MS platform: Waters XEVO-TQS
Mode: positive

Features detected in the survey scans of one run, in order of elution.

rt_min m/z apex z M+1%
1.51 112.616 2.7e6 - -
1.51 97.118 2.5e6 - -
1.51 143.100 2.5e6 - -
1.55 126.001 7.3e6 - -
1.55 126.065 5.1e6 - -
1.55 101.088 4.9e6 - -
1.55 100.960 4.8e6 - -
1.55 133.814 4.5e6 - -
1.55 100.448 4.2e6 - -
1.55 178.578 4.0e6 - -
1.55 116.971 3.2e6 - -
1.55 179.282 2.5e6 - -
1.55 132.981 2.5e6 - -
1.58 227.054 6.6e7 - -
1.58 227.182 6.3e7 - -
1.58 227.246 6.2e7 - -
1.58 227.310 6.1e7 - -
1.58 227.118 5.9e7 - -
1.58 227.374 5.9e7 - -
1.58 226.990 5.6e7 - -
1.58 226.862 5.4e7 - -
1.58 226.798 5.4e7 - -
1.58 226.926 5.2e7 - -
1.58 227.438 5.1e7 - -
1.58 226.734 4.8e7 - -
1.58 227.502 4.2e7 - -
1.58 226.670 4.1e7 - -
1.58 227.566 2.7e7 - -
1.58 226.606 1.3e7 - -
1.58 227.630 1.2e7 - -
1.58 227.694 1.2e7 - -
1.58 228.270 1.1e7 - -
1.58 228.206 1.1e7 - -
1.58 228.078 9.8e6 - -
1.58 227.950 9.3e6 - -
1.58 228.399 9.2e6 - -
1.58 228.142 8.9e6 - -
1.58 228.335 8.7e6 - -
1.58 228.014 7.9e6 - -
1.58 227.758 7.7e6 - -
1.58 227.822 7.7e6 - -
1.58 227.886 6.7e6 - -
1.58 113.897 5.3e6 - -
1.58 114.025 5.3e6 - -
1.58 84.949 4.7e6 - -
1.58 113.769 4.6e6 - -
1.58 112.232 4.2e6 - -
1.58 114.345 4.0e6 - -
1.58 85.269 4.0e6 - -
1.58 96.989 3.2e6 - -
1.58 70.091 2.7e6 - -
1.58 138.937 2.6e6 - -
1.58 225.133 2.2e6 - -
1.61 114.089 7.0e6 - -
1.61 85.013 5.4e6 - -
1.61 101.152 4.3e6 - -
1.61 84.885 3.9e6 - -
1.61 84.629 3.9e6 - -
1.61 85.205 3.9e6 - -
1.61 85.333 3.9e6 - -
1.61 141.563 3.1e6 - -
1.61 153.026 3.0e6 - -
1.61 222.956 2.7e6 - -
1.61 132.853 2.6e6 - -
1.61 117.035 2.6e6 - -
1.65 283.340 1.1e7 - -
1.65 88.087 5.1e6 - -
1.65 85.141 4.9e6 - -
1.65 97.822 3.8e6 - -
1.65 83.989 2.7e6 - -
1.65 68.618 2.4e6 - -
1.65 132.789 2.4e6 - -
1.68 282.956 1.3e7 - -
1.68 283.212 1.2e7 - -
1.68 283.148 1.2e7 - -
1.68 282.828 1.1e7 - -
1.68 283.020 1.1e7 - -
1.68 283.276 9.9e6 - -
1.68 282.764 8.1e6 - -
1.68 128.306 7.5e6 - -
1.68 195.164 7.3e6 - -
1.68 194.907 6.9e6 - -
1.68 195.035 6.7e6 - -
1.68 125.809 6.5e6 - -
1.68 195.292 6.4e6 - -
1.68 125.745 5.6e6 - -
1.68 150.016 5.4e6 - -
1.68 150.208 4.7e6 - -
1.68 150.336 4.0e6 - -
1.68 127.025 4.0e6 - -
1.68 139.001 3.8e6 - -
1.68 139.257 3.1e6 - -
1.72 194.971 9.9e6 - -
1.72 195.356 7.7e6 - -
1.72 194.715 7.7e6 - -
1.72 195.228 7.1e6 - -
1.72 194.843 6.9e6 - -
1.72 194.779 6.7e6 - -
1.72 194.651 6.1e6 - -
1.72 195.099 6.0e6 - -
1.72 150.144 5.2e6 - -
1.72 195.420 4.9e6 - -
1.72 101.280 4.8e6 - -
1.72 171.405 4.3e6 - -
1.72 235.763 3.9e6 - -
1.72 194.587 3.6e6 - -
1.72 141.178 2.9e6 - -
1.72 139.962 2.7e6 - -
1.72 148.031 2.4e6 - -
1.75 126.193 6.5e6 - -
1.75 126.321 5.7e6 - -
1.75 328.099 5.3e6 - -
1.75 327.779 5.1e6 - -
1.75 327.843 5.1e6 - -
1.75 125.681 4.2e6 - -
1.75 328.291 3.2e6 - -
1.75 327.650 3.1e6 - -
1.78 87.063 7.2e6 - -
1.78 221.867 4.8e6 - -
1.78 236.211 4.1e6 - -
1.78 141.947 3.4e6 - -
1.82 344.170 2.0e7 - -
1.82 344.042 1.8e7 - -
1.82 344.106 1.7e7 - -
1.82 343.978 1.6e7 - -
1.82 344.363 1.6e7 - -
1.82 327.522 9.8e6 - -
1.82 86.871 7.2e6 - -
1.82 113.128 6.5e6 - -
1.82 86.742 6.4e6 - -
1.82 87.127 5.8e6 - -
1.82 113.064 5.4e6 - -
1.82 125.937 5.4e6 - -
1.82 85.077 5.0e6 - -
1.82 113.256 5.0e6 - -
1.82 327.586 4.8e6 - -
1.82 125.616 4.0e6 - -
1.82 98.270 3.9e6 - -
1.82 328.163 3.5e6 - -
1.82 182.292 2.1e6 - -
1.85 130.868 2.1e7 - -
1.85 130.804 2.0e7 - -
1.85 130.932 1.9e7 - -
1.85 130.740 1.8e7 - -
1.85 130.676 1.6e7 - -
1.85 130.548 1.2e7 - -
1.85 131.444 8.1e6 - -
1.85 222.379 3.4e6 - -
1.85 123.951 2.9e6 - -
1.85 145.853 2.8e6 - -
1.85 170.637 2.8e6 - -
1.85 112.552 2.0e6 - -
1.89 131.060 2.2e7 - -
1.89 130.996 2.1e7 - -
1.89 131.188 1.9e7 - -
1.89 131.252 1.8e7 - -
1.89 131.124 1.8e7 - -
1.89 131.316 1.7e7 - -
1.89 131.380 1.2e7 - -
1.89 84.821 5.6e6 - -
1.89 142.139 5.3e6 - -
1.89 141.755 5.2e6 - -
1.89 142.203 5.0e6 - -
1.89 141.819 4.8e6 - -
1.89 142.075 4.4e6 - -
1.89 126.385 4.3e6 - -
1.89 141.883 4.2e6 - -
1.89 84.757 4.2e6 - -
1.89 85.013 4.0e6 - -
1.89 177.105 3.9e6 - -
1.89 128.498 3.8e6 - -
1.89 130.227 3.8e6 - -
1.89 142.011 3.5e6 - -
1.89 140.026 3.1e6 - -
1.89 176.721 3.1e6 - -
1.89 143.100 2.4e6 - -
1.92 86.999 6.6e6 - -
1.92 68.682 3.7e6 - -
1.92 182.036 3.3e6 - -
1.92 129.715 3.2e6 - -
1.92 129.331 3.0e6 - -
1.92 328.227 2.8e6 - -
1.92 138.681 2.8e6 - -
1.95 110.951 1.4e7 - -
1.95 110.631 7.5e6 - -
1.95 112.872 5.3e6 - -
1.95 145.469 4.6e6 - -
1.95 117.867 3.4e6 - -
1.95 113.384 3.3e6 - -
1.95 122.094 2.9e6 - -
1.95 118.316 2.9e6 - -
1.95 121.710 2.1e6 - -
1.99 174.095 3.0e7 - -
1.99 174.159 2.4e7 - -
1.99 173.967 2.4e7 - -
1.99 174.031 2.3e7 - -
1.99 174.223 2.1e7 - -
1.99 173.839 2.1e7 - -
1.99 173.775 2.0e7 - -
1.99 173.647 1.7e7 - -
1.99 127.986 7.9e6 - -
1.99 128.114 7.9e6 - -
1.99 128.242 7.4e6 - -
1.99 128.178 7.3e6 - -
1.99 127.730 6.3e6 - -
1.99 128.050 6.1e6 - -
1.99 87.255 6.0e6 - -
1.99 113.000 4.9e6 - -
1.99 141.691 4.8e6 - -
1.99 142.331 4.0e6 - -
1.99 128.434 3.9e6 - -
1.99 194.075 3.9e6 - -
1.99 221.163 3.6e6 - -
1.99 124.015 3.6e6 - -
1.99 97.886 3.1e6 - -
1.99 133.750 3.0e6 - -
1.99 140.090 2.9e6 - -
1.99 222.827 2.7e6 - -
2.02 122.030 3.2e6 - -
2.02 68.554 2.8e6 - -
2.06 130.612 1.5e7 - -
2.06 112.424 4.8e6 - -
2.06 172.110 4.0e6 - -
2.06 98.270 3.7e6 - -
2.06 131.508 3.7e6 - -
2.06 112.616 3.4e6 - -
2.06 129.267 3.4e6 - -
2.06 129.843 3.2e6 - -
2.06 98.206 2.9e6 - -
2.06 179.218 2.6e6 - -
2.09 220.842 4.7e6 - -
2.09 172.046 4.1e6 - -
2.09 129.203 3.7e6 - -
2.09 172.174 3.6e6 - -
2.09 128.626 3.3e6 - -
2.09 87.383 3.1e6 - -
2.09 153.090 3.1e6 - -
2.09 172.238 3.0e6 - -
2.09 142.267 2.8e6 - -
2.09 222.891 2.4e6 - -
2.09 293.137 2.3e6 - -
2.12 112.104 9.2e6 - -
2.12 111.911 7.8e6 - -
2.12 111.783 6.8e6 - -
2.12 111.847 6.6e6 - -
2.12 112.936 4.8e6 - -
2.12 112.744 4.8e6 - -
2.12 86.614 4.6e6 - -
2.12 112.680 4.2e6 - -
2.12 160.647 3.8e6 - -
2.12 146.174 3.3e6 - -
2.12 111.527 3.2e6 - -
2.12 96.925 3.2e6 - -
2.12 98.014 3.1e6 - -
2.12 128.690 3.0e6 - -
2.12 109.158 2.8e6 - -
2.12 113.705 2.4e6 - -
2.16 112.232 8.6e6 - -
2.16 193.755 4.6e6 - -
2.16 233.842 3.6e6 - -
2.16 233.649 3.3e6 - -
2.16 145.853 3.0e6 - -
2.16 97.822 2.8e6 - -
2.16 182.228 2.7e6 - -
2.19 111.207 1.3e7 - -
2.19 126.257 9.3e6 - -
2.19 149.120 9.0e6 - -
2.19 149.184 8.4e6 - -
2.19 125.937 8.1e6 - -
2.19 149.055 7.8e6 - -
2.19 125.873 7.2e6 - -
2.19 148.735 7.1e6 - -
2.19 148.799 6.9e6 - -
2.19 148.863 6.8e6 - -
2.19 148.671 6.7e6 - -
2.19 148.927 6.5e6 - -
2.19 148.991 6.3e6 - -
2.19 149.248 6.3e6 - -
2.19 125.809 6.2e6 - -
2.19 125.681 5.9e6 - -
2.19 127.666 5.7e6 - -
2.19 148.607 5.6e6 - -
2.19 125.745 5.6e6 - -
2.19 149.312 5.4e6 - -
2.19 148.479 5.3e6 - -
2.19 110.567 5.0e6 - -
2.19 148.543 4.4e6 - -
2.19 118.252 3.5e6 - -
2.19 234.098 3.1e6 - -
2.19 145.725 3.0e6 - -
2.19 134.262 2.8e6 - -
2.23 111.079 1.3e7 - -
2.23 111.271 1.2e7 - -
2.23 111.143 1.1e7 - -
2.23 111.335 1.0e7 - -
2.23 110.887 9.9e6 - -
2.23 110.759 9.1e6 - -
2.23 126.065 7.7e6 - -
2.23 150.721 3.7e6 - -
2.23 98.142 3.7e6 - -
2.23 87.767 3.2e6 - -
2.23 195.292 2.8e6 - -
2.23 181.908 2.7e6 - -
2.23 99.039 2.6e6 - -
2.23 101.344 2.5e6 - -
2.23 145.789 2.4e6 - -
2.26 192.026 4.2e7 - -
2.26 192.218 4.2e7 - -
2.26 192.154 4.0e7 - -
2.26 192.282 3.8e7 - -
2.26 192.090 3.5e7 - -
2.26 192.346 3.3e7 - -
2.26 191.834 3.3e7 - -
2.26 192.410 3.2e7 - -
2.26 191.962 3.1e7 - -
2.26 191.898 2.7e7 - -
2.26 191.770 2.4e7 - -
2.26 192.474 2.3e7 - -
2.26 191.705 2.0e7 - -
2.26 191.641 1.6e7 - -
2.26 178.578 3.5e6 - -
2.26 113.769 3.2e6 - -
2.26 220.714 2.9e6 - -
2.26 149.568 2.8e6 - -
2.26 133.686 2.3e6 - -
2.29 216.936 8.2e6 - -
2.29 217.000 7.6e6 - -
2.29 217.128 7.3e6 - -
2.29 216.744 7.0e6 - -
2.29 217.384 5.4e6 - -
2.29 172.878 4.6e6 - -
2.29 100.640 3.5e6 - -
2.29 173.006 3.5e6 - -
2.29 172.686 3.3e6 - -
2.29 235.507 3.1e6 - -
2.29 234.162 3.0e6 - -
2.29 233.714 2.9e6 - -
2.29 234.226 2.7e6 - -
2.33 453.275 6.7e7 - -
2.33 453.403 6.2e7 - -
2.33 453.083 6.1e7 - -
2.33 453.019 5.8e7 - -
2.33 453.467 5.8e7 - -
2.33 452.955 5.4e7 - -
2.33 452.827 4.0e7 - -
2.33 217.064 1.1e7 - -
2.33 217.192 8.1e6 - -
2.33 216.808 7.8e6 - -
2.33 217.320 7.7e6 - -
2.33 216.872 7.5e6 - -
2.33 217.256 6.8e6 - -
2.33 217.448 5.7e6 - -
2.33 101.216 4.3e6 - -
2.33 222.379 4.2e6 - -
2.33 227.502 3.9e6 - -
2.33 173.326 3.5e6 - -
2.33 233.778 3.4e6 - -
2.33 233.906 3.4e6 - -
2.33 88.151 3.4e6 - -
2.33 145.982 3.1e6 - -
2.33 146.046 3.0e6 - -
2.33 97.758 2.8e6 - -
2.33 69.322 2.7e6 - -
2.33 100.448 2.5e6 - -
2.36 203.232 2.7e6 - -
2.36 182.356 2.5e6 - -
2.36 171.469 2.4e6 - -
2.40 220.970 5.0e6 - -
2.40 234.034 3.6e6 - -
2.40 238.964 3.4e6 - -
2.40 88.215 3.3e6 - -
2.40 121.774 3.0e6 - -
2.40 236.339 2.4e6 - -
2.40 134.326 1.9e6 - -
2.43 130.292 5.4e6 - -
2.43 129.779 5.2e6 - -
2.43 130.227 5.0e6 - -
2.43 130.420 4.0e6 - -
2.43 129.843 3.9e6 - -
2.43 139.193 3.5e6 - -
2.43 129.267 2.8e6 - -
2.43 117.675 2.5e6 - -
2.43 139.834 2.4e6 - -
2.46 130.163 5.8e6 - -
2.46 130.099 5.2e6 - -
2.46 129.715 5.0e6 - -
2.46 129.971 4.9e6 - -
2.46 129.907 4.5e6 - -
2.46 239.093 3.3e6 - -
2.46 88.279 3.2e6 - -
2.46 292.945 3.1e6 - -
2.46 293.073 3.0e6 - -
2.46 130.356 2.8e6 - -
2.46 176.785 2.6e6 - -
2.46 176.977 2.3e6 - -
2.46 138.681 2.1e6 - -
2.50 112.232 7.3e6 - -
2.50 111.847 6.1e6 - -
2.50 111.976 6.1e6 - -
2.50 195.035 3.4e6 - -
